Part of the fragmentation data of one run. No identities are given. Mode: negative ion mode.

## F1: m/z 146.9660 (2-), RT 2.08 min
s 30-100% at m/z 61.9878.

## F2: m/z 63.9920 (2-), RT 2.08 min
s 30-100% at m/z 63.9921.
w 0-10% at m/z 54.3323.

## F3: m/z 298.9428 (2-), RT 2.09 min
s 30-100% at m/z 298.9431.
w 0-10% at m/z 98.9558 / 82.9606 / 79.9570.

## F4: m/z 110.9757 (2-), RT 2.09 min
s 30-100% at m/z 110.9758.
w 0-10% at m/z 123.9902 / 122.5623 / 95.9345 / 91.2809 / 79.9571 / 67.8647 / 62.3073.

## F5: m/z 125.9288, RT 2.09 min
s 30-100% at m/z 125.9289.
w 0-10% at m/z 106.3491 / 90.6644 / 75.6902 / 74.3861 / 69.6984 / 67.6174.

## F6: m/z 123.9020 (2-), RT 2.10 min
s 30-100% at m/z 123.9021.
w 0-10% at m/z 142.0795 / 130.6745 / 91.6322 / 89.3767 / 77.3255 / 71.7501 / 58.8261 / 51.8117 / 51.2350 / 51.0375 / 50.6109 / 50.2081.

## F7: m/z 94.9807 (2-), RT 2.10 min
s 30-100% at m/z 94.9808.
m 10-30% at m/z 79.9571.
w 0-10% at m/z 98.7982 / 83.9699 / 83.2023 / 76.9697 / 73.9980 / 70.5829 / 70.0511 / 67.0296 / 58.5604 / 55.4281 / 54.9211.

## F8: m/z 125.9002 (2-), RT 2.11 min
s 30-100% at m/z 125.8999.
w 0-10% at m/z 120.0273 / 118.0887 / 91.9219 / 91.6320 / 87.1130 / 78.8727 / 77.2352 / 73.3000 / 71.2875 / 70.7781 / 51.6245.

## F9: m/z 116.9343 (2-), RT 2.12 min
s 30-100% at m/z 99.9258.

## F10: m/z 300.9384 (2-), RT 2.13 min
s 30-100% at m/z 300.9381.
w 0-10% at m/z 100.9516 / 81.9529.

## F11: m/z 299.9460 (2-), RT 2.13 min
s 30-100% at m/z 299.9462.
w 0-10% at m/z 98.9557 / 91.6347 / 91.6317 / 80.9566 / 79.9571.

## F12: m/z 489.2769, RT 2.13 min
s 30-100% at m/z 283.1105.

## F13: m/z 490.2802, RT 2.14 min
s 30-100% at m/z 284.1139 / 283.1105.

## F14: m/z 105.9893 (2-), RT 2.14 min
s 30-100% at m/z 59.9960.
m 10-30% at m/z 105.9894.
w 0-10% at m/z 91.6319.

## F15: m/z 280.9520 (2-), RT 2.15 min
s 30-100% at m/z 280.9525.
m 10-30% at m/z 260.9462.
w 0-10% at m/z 270.6560 / 259.2777 / 245.5828 / 186.1441 / 174.0669 / 114.2519 / 111.3474 / 103.8454 / 98.9557 / 94.7941 / 94.4386 / 91.5876 / 79.9572 / 65.0524 / 52.6297 / 51.5286.

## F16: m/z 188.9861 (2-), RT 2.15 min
s 30-100% at m/z 188.9865 / 109.0295.
w 0-10% at m/z 79.9571.

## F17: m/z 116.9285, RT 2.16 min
s 30-100% at m/z 116.9286.
m 10-30% at m/z 99.9258.
w 0-10% at m/z 73.0291.

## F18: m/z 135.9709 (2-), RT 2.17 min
s 30-100% at m/z 135.9711.
w 0-10% at m/z 109.9421 / 105.9606 / 80.9649.

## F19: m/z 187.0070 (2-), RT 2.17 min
s 30-100% at m/z 187.0072 / 107.0503 / 79.9571.
w 0-10% at m/z 80.9649.

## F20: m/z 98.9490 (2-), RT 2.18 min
s 30-100% at m/z 98.9491.
w 0-10% at m/z 82.9539.

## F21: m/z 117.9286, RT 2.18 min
s 30-100% at m/z 117.9287.
w 0-10% at m/z 100.9259 / 66.8909 / 64.9232.

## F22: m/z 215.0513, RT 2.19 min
s 30-100% at m/z 215.0516 / 135.0816.
m 10-30% at m/z 79.9571.
w 0-10% at m/z 135.0454.

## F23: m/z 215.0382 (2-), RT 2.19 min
s 30-100% at m/z 215.0387 / 135.0817.
m 10-30% at m/z 135.0452 / 79.9571.

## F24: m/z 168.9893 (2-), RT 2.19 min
s 30-100% at m/z 168.9895.
w 0-10% at m/z 188.9216 / 188.0562 / 178.0544 / 175.1137 / 173.8274 / 142.4053 / 125.0972 / 124.6734 / 124.3235 / 123.0815 / 120.1610 / 114.7273 / 98.6323 / 97.0659 / 96.3983 / 63.6571 / 59.3221.

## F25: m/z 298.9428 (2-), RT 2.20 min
s 30-100% at m/z 298.9431.
w 0-10% at m/z 98.9557 / 82.9606 / 79.9570.

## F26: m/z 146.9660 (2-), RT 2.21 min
s 30-100% at m/z 61.9878.
m 10-30% at m/z 68.9953.
w 0-10% at m/z 146.9660.

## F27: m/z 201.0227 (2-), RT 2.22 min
s 30-100% at m/z 201.0228 / 121.0659.
m 10-30% at m/z 79.9571.
w 0-10% at m/z 80.9649.

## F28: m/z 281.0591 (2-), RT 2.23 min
s 30-100% at m/z 281.0595 / 79.9571.
m 10-30% at m/z 241.0811 / 96.9600.
w 0-10% at m/z 303.2620 / 260.9458 / 241.5827.

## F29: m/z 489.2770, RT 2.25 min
s 30-100% at m/z 283.1104.

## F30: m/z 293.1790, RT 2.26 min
s 30-100% at m/z 293.1792 / 96.9601.

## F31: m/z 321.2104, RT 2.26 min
s 30-100% at m/z 321.2107.
m 10-30% at m/z 96.9601.

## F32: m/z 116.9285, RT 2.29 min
s 30-100% at m/z 116.9286.
m 10-30% at m/z 99.9258.
w 0-10% at m/z 73.0292.

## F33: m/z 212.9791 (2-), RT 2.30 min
s 30-100% at m/z 168.9895 / 133.0659.
m 10-30% at m/z 201.8007 / 194.1874 / 174.1373 / 169.0872 / 166.2391 / 153.3130 / 141.9255 / 104.4842 / 91.6343 / 91.6320.
w 0-10% at m/z 199.9563 / 99.2842 / 98.1864 / 97.8390 / 87.3044 / 74.9950.

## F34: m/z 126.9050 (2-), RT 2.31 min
s 30-100% at m/z 126.9051.
w 0-10% at m/z 83.0499.

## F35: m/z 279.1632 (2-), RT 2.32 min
s 30-100% at m/z 279.1635 / 96.9601.
w 0-10% at m/z 303.7184 / 270.0759 / 152.9863 / 80.9648 / 79.9571.

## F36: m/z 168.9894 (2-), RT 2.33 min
s 30-100% at m/z 168.9895.
w 0-10% at m/z 125.0971 / 105.0382 / 91.6339 / 80.9649 / 79.9570.

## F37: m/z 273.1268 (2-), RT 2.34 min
s 30-100% at m/z 449.2945 / 273.1272 / 96.9601.
w 0-10% at m/z 450.2976 / 152.9865.

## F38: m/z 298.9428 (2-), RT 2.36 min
s 30-100% at m/z 298.9434.
w 0-10% at m/z 225.2652 / 222.7739 / 211.1232 / 202.6388 / 89.4141 / 86.3951 / 79.9571 / 74.7936 / 67.9857 / 62.0029 / 55.1108 / 53.9854.

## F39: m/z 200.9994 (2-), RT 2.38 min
s 30-100% at m/z 165.0228 / 121.0660.
m 10-30% at m/z 96.9601 / 79.9571.
w 0-10% at m/z 193.1109 / 137.3599.

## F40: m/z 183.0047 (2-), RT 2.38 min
s 30-100% at m/z 183.0049.
m 10-30% at m/z 153.0069.
w 0-10% at m/z 137.0119 / 123.0089 / 109.0170 / 98.9559 / 96.9600 / 95.0137 / 91.6321 / 79.9570 / 59.7405.

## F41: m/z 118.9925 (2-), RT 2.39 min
s 30-100% at m/z 118.9926.
m 10-30% at m/z 101.9242.
w 0-10% at m/z 139.7770 / 137.3982 / 130.9242 / 111.7772 / 105.3036 / 76.9697 / 75.3424 / 74.6636 / 61.2935 / 56.4659 / 56.4641 / 53.7853 / 52.2106 / 51.4125.

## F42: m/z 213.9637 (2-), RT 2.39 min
s 30-100% at m/z 213.9640 / 134.0071.
m 10-30% at m/z 150.0020.
w 0-10% at m/z 170.0823 / 100.0768 / 91.6337.

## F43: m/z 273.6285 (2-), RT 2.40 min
s 30-100% at m/z 96.9601.
m 10-30% at m/z 450.2977 / 449.2945 / 273.6288.
w 0-10% at m/z 98.9559.

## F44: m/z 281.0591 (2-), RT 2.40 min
s 30-100% at m/z 281.0594.
m 10-30% at m/z 96.9601 / 79.9571.
w 0-10% at m/z 482.1603 / 473.7757 / 465.2894 / 394.3597 / 346.9255 / 335.8975 / 308.0749 / 276.6994 / 256.4964 / 241.0812 / 193.5206 / 176.1180 / 115.0401 / 110.2258 / 98.9558.

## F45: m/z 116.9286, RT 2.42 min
s 30-100% at m/z 116.9286.
w 0-10% at m/z 99.9258.

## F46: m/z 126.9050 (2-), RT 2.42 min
s 30-100% at m/z 126.9051.
w 0-10% at m/z 126.9287.

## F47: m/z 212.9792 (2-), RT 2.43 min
s 30-100% at m/z 133.0489 / 96.9601 / 80.9649 / 79.9571.
m 10-30% at m/z 197.9918 / 180.8147 / 169.0063 / 168.9893 / 118.0820 / 107.9507 / 106.0921 / 102.7815 / 91.6344 / 91.6317 / 88.7680 / 81.9073 / 57.3635 / 51.9790.

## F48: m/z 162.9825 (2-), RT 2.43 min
s 30-100% at m/z 118.9926.
w 0-10% at m/z 171.6580 / 167.6305 / 149.8853 / 146.0162 / 125.9001 / 110.5485 / 104.7665 / 86.4104 / 78.0992 / 70.5999 / 67.2947 / 63.2667 / 51.5740.

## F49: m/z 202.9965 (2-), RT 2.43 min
s 30-100% at m/z 123.0452.
m 10-30% at m/z 165.0228 / 108.0217 / 79.9570.

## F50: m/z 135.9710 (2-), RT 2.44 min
s 30-100% at m/z 135.9711.
m 10-30% at m/z 109.9420.
w 0-10% at m/z 148.0688 / 126.1093 / 124.6372 / 106.3065 / 105.9606 / 105.7734 / 105.3654 / 95.5599 / 80.9649 / 56.7894 / 56.0397 / 54.9203 / 54.2923 / 52.0804 / 51.2599 / 50.4368.

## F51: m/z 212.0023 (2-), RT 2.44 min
s 30-100% at m/z 212.0024 / 132.0456 / 80.9649 / 79.9571.

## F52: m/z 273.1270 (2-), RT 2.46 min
s 30-100% at m/z 449.2945 / 273.1272 / 96.9601.
w 0-10% at m/z 450.2976.

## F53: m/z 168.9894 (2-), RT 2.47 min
s 30-100% at m/z 168.9896.
m 10-30% at m/z 136.9551 / 80.9649.
w 0-10% at m/z 165.7870 / 157.2978 / 155.1068 / 130.6920 / 125.0973 / 122.6094 / 116.3441 / 113.7045 / 81.0343 / 79.9571 / 77.8877 / 75.6626 / 72.9928 / 69.8555.

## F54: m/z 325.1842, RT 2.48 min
s 30-100% at m/z 325.1845.
w 0-10% at m/z 183.0121.

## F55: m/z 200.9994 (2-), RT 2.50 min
s 30-100% at m/z 165.0228.
m 10-30% at m/z 125.0972 / 121.0661 / 96.9600.
w 0-10% at m/z 223.2996 / 197.3768 / 154.3853 / 147.9115 / 145.9891 / 135.0950 / 129.1033 / 124.2712 / 101.8679 / 91.6343 / 91.6318 / 75.5087 / 73.1361 / 56.4114.

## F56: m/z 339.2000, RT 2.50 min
s 30-100% at m/z 339.2003.
w 0-10% at m/z 183.0122.

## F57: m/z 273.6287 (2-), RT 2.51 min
s 30-100% at m/z 449.2945 / 96.9601.
m 10-30% at m/z 450.2979 / 273.6288.
w 0-10% at m/z 98.9559.

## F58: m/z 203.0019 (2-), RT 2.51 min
s 30-100% at m/z 203.0022 / 123.0452.
m 10-30% at m/z 165.0226 / 79.9571.
w 0-10% at m/z 172.9913 / 108.0217.

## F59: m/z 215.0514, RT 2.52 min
s 30-100% at m/z 215.0515.
w 0-10% at m/z 135.0452 / 135.0104 / 127.1040 / 125.9405 / 108.0895 / 96.9600 / 79.0576.

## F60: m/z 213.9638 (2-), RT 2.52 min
s 30-100% at m/z 213.9640 / 134.0071.
m 10-30% at m/z 150.0019.
w 0-10% at m/z 232.7047 / 215.4942 / 190.9712 / 190.8900 / 180.5386 / 166.7183 / 132.0455 / 111.2814 / 100.0769 / 98.8708 / 91.6322 / 82.9607 / 81.9528 / 77.4756 / 57.9750.

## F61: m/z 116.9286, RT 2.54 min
s 30-100% at m/z 116.9286.
m 10-30% at m/z 99.9258.
w 0-10% at m/z 73.0291.

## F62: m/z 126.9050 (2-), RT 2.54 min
s 30-100% at m/z 126.9051.
w 0-10% at m/z 126.9291.

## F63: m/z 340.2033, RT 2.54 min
s 30-100% at m/z 340.2036.
w 0-10% at m/z 184.0157 / 183.0121.

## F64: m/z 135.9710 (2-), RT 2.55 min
s 30-100% at m/z 135.9711.
m 10-30% at m/z 109.9420.
w 0-10% at m/z 138.1509 / 134.3975 / 118.0377 / 105.9604 / 80.9650 / 70.5914 / 63.2075 / 61.0828 / 55.7131 / 52.6409 / 52.5679.

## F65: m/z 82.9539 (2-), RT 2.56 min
s 30-100% at m/z 82.9539.
w 0-10% at m/z 66.9588.

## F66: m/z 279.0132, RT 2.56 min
s 30-100% at m/z 279.0113 / 93.0345 / 82.9608.
m 10-30% at m/z 94.0379 / 80.9649.
w 0-10% at m/z 197.0608 / 96.9601.

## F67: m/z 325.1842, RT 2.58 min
s 30-100% at m/z 325.1845.
w 0-10% at m/z 183.0121.

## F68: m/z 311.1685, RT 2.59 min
s 30-100% at m/z 311.1688.
w 0-10% at m/z 183.0121.

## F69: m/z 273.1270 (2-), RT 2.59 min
s 30-100% at m/z 449.2946 / 273.1271 / 96.9601.
w 0-10% at m/z 450.2985 / 255.1238.

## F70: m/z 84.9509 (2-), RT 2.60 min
s 30-100% at m/z 84.9510.
w 0-10% at m/z 68.9558.

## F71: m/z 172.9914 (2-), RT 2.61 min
s 30-100% at m/z 172.9915.
m 10-30% at m/z 93.0345.
w 0-10% at m/z 131.2849 / 123.3635 / 108.3735 / 96.4393 / 79.9570 / 71.5126 / 62.3505 / 62.3012 / 57.0553 / 50.1974.

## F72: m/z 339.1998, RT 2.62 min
s 30-100% at m/z 339.2003.
w 0-10% at m/z 183.0121.

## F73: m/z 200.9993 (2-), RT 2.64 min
s 30-100% at m/z 165.0229.
m 10-30% at m/z 206.9397 / 186.5248 / 153.0705 / 117.9812 / 109.3966 / 84.9722 / 65.1548.
w 0-10% at m/z 129.1033 / 112.0131 / 103.6199 / 91.4693 / 91.0572 / 83.8897 / 76.6006 / 56.8430 / 54.7416 / 51.2034.

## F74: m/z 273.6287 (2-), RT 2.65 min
s 30-100% at m/z 96.9601.
m 10-30% at m/z 450.2975 / 449.2947 / 273.6288.
w 0-10% at m/z 255.1244 / 183.1389.

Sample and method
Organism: Mus musculus
Instrument: Thermo Exactive Plus Orbitrap
Genotype: wild type
Method: HILIC, negative mode
Treatment: LPS
Material: bone marrow-derived macrophages
Time: 9 h
Run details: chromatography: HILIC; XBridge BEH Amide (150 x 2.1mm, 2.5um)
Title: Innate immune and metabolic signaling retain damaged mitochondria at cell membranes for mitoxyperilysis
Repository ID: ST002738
